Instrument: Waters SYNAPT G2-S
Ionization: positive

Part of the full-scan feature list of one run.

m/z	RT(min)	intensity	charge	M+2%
363.8539	0.41	1.2e3	-	-
363.7332	0.41	1.2e3	-	-
363.8317	0.41	1.1e3	-	-
313.0819	0.41	1.1e3	-	-
405.0329	0.41	1.1e3	-	-
119.0856	0.41	1.1e3	-	-
396.2688	0.41	1.1e3	-	-
341.4157	0.41	1.1e3	-	-
235.1686	0.41	1.1e3	-	-
637.3047	0.41	1.0e3	-	-
462.2542	0.41	1.0e3	-	-
269.0997	0.41	1.0e3	-	-
301.2122	0.41	1.0e3	-	-
258.0733	0.41	9.6e2	-	-
191.1430	0.41	9.6e2	-	-
279.2312	0.41	9.2e2	-	-
519.0417	0.41	8.4e2	-	-
306.0932	0.41	8.2e2	-	-
641.1821	0.41	7.9e2	-	-
284.2947	0.41	7.7e2	-	-
125.9639	0.41	7.4e2	-	-
370.2703	0.41	7.0e2	-	-
449.1551	0.41	6.8e2	-	-
193.0980	0.41	6.6e2	-	-
121.0646	0.41	6.5e2	-	-
279.1939	0.41	6.2e2	-	-
480.2047	0.41	6.1e2	-	-
368.2369	0.41	6.0e2	-	-
186.9679	0.41	5.8e2	-	-
553.3906	0.43	1.4e4	1	10
531.4075	0.43	6.5e3	1	-
605.3088	0.43	5.4e3	1	58
453.1672	0.43	4.3e3	-	-
442.1707	0.43	2.8e3	1	-
542.3724	0.43	2.2e3	2	-
363.7648	0.43	1.5e3	-	-
360.3236	0.43	1.2e3	-	-
607.3909	0.43	1.2e3	-	-
419.1542	0.43	1.1e3	-	-
363.5642	0.43	1.1e3	-	-
236.0920	0.43	9.6e2	-	-
685.4354	0.45	8.5e3	1	12
663.4541	0.45	7.8e3	1	12
337.0587	0.45	1.4e3	-	-
347.2244	0.45	1.1e3	-	-
369.1987	0.45	7.7e2	-	-
521.4209	0.47	2.0e3	-	-
403.1442	0.47	1.4e3	-	-
563.1579	0.47	1.2e3	-	-
806.5066	0.47	1.1e3	-	-
397.3830	0.47	1.0e3	-	-
577.3343	0.47	7.3e2	-	-
410.2204	0.47	6.3e2	-	-
583.3883	0.47	6.2e2	-	-
515.4128	0.48	7.5e4	1	9
329.2143	0.48	5.1e3	1	-
701.4090	0.48	1.5e3	1	-
523.3793	0.48	1.4e3	-	-
534.3856	0.48	1.0e3	2	-
632.3381	0.48	7.6e2	-	-
609.4135	0.48	7.5e2	-	-
633.3417	0.48	7.0e2	-	-
417.1903	0.48	6.2e2	-	-
538.1726	0.48	5.1e2	-	-
385.1729	0.52	5.2e3	1	9
569.3654	0.52	3.6e3	1	-
599.3658	0.52	2.8e3	1	-
648.4626	0.52	1.8e3	1	-
595.3533	0.52	1.5e3	1	61
535.3828	0.52	1.1e3	1	-
560.4708	0.52	1.1e3	1	-
575.3925	0.52	1.0e3	-	-
537.8453	0.52	8.7e2	-	-
538.5435	0.52	5.7e2	1	-
537.9762	0.52	5.6e2	-	-
589.3382	0.52	5.6e2	-	-
537.7402	0.52	4.5e2	-	-
657.3278	0.52	3.8e2	-	-
537.3949	0.54	8.5e5	1	8
518.4151	0.54	2.0e3	-	-
143.0162	0.54	1.7e3	-	-
577.3942	0.54	9.8e2	-	-
538.2727	0.54	7.3e2	3	-
538.3403	0.54	7.2e2	-	-
216.9844	0.54	6.4e2	-	-
537.8105	0.54	6.3e2	2	-
537.8672	0.54	5.2e2	-	-
553.3693	0.55	7.6e4	1	16
538.5620	0.55	7.7e2	-	-
537.9015	0.55	5.9e2	3	-
537.8315	0.55	5.7e2	-	-
537.9612	0.55	5.6e2	3	-
403.1821	0.55	5.3e2	-	-
538.1921	0.55	5.0e2	3	-
537.6123	0.55	4.7e2	3	-
537.7102	0.55	4.5e2	-	-
438.2298	0.55	3.0e2	-	-
538.4369	0.57	1.1e3	-	-
551.4104	0.57	1.1e3	1	-
577.3879	0.57	8.8e2	-	-
538.0987	0.57	6.0e2	2	-
537.7477	0.57	5.1e2	-	-
537.6383	0.57	4.9e2	-	-
558.4521	0.57	4.0e2	-	-
352.2113	0.57	4.0e2	-	-
480.1739	0.57	3.9e2	-	-
537.6915	0.57	3.4e2	3	-
415.2741	0.57	3.1e2	-	-
539.3529	0.59	6.1e2	-	-
538.4533	0.59	6.1e2	-	-
576.4014	0.59	5.4e2	-	-
538.2253	0.59	4.0e2	-	-
537.5154	0.59	2.9e2	-	-
164.9310	0.59	2.7e2	-	-
647.4593	0.60	3.0e3	-	-
537.6769	0.60	4.0e2	-	-
193.1326	0.60	3.9e2	-	-
431.0857	0.60	3.7e2	-	-
118.0656	0.60	3.0e2	-	-
430.2265	0.60	2.8e2	-	-
353.1264	0.60	2.6e2	-	-
538.4816	0.62	5.8e2	-	-
358.1480	0.62	3.5e2	-	-
153.9984	0.62	2.4e2	-	-
617.3312	0.64	4.3e2	-	-
538.7841	0.64	3.1e2	-	-
251.1627	0.64	2.8e2	-	-
482.2524	0.64	2.7e2	-	-
138.9933	0.67	2.9e2	-	-
118.9669	0.67	2.9e2	-	-
272.2661	0.69	3.0e2	-	-
172.1528	0.69	2.4e2	-	-
148.9767	0.71	2.8e2	-	-
575.3859	0.71	2.4e2	-	-
302.1443	0.74	3.8e2	-	-
337.0580	0.74	3.4e2	-	-
284.3316	0.74	3.1e2	-	-
566.4295	0.76	2.8e2	-	-
159.9691	0.76	2.5e2	-	-
220.1119	0.78	4.1e2	-	-
239.0851	0.79	6.2e2	-	-
286.9725	0.79	3.3e2	-	-
191.1433	0.79	2.9e2	-	-
585.3436	0.83	2.1e2	-	-
166.9169	0.85	3.7e2	-	-
415.2741	0.86	3.2e2	-	-
105.9539	0.86	2.2e2	-	-
111.0794	0.90	2.8e2	-	-
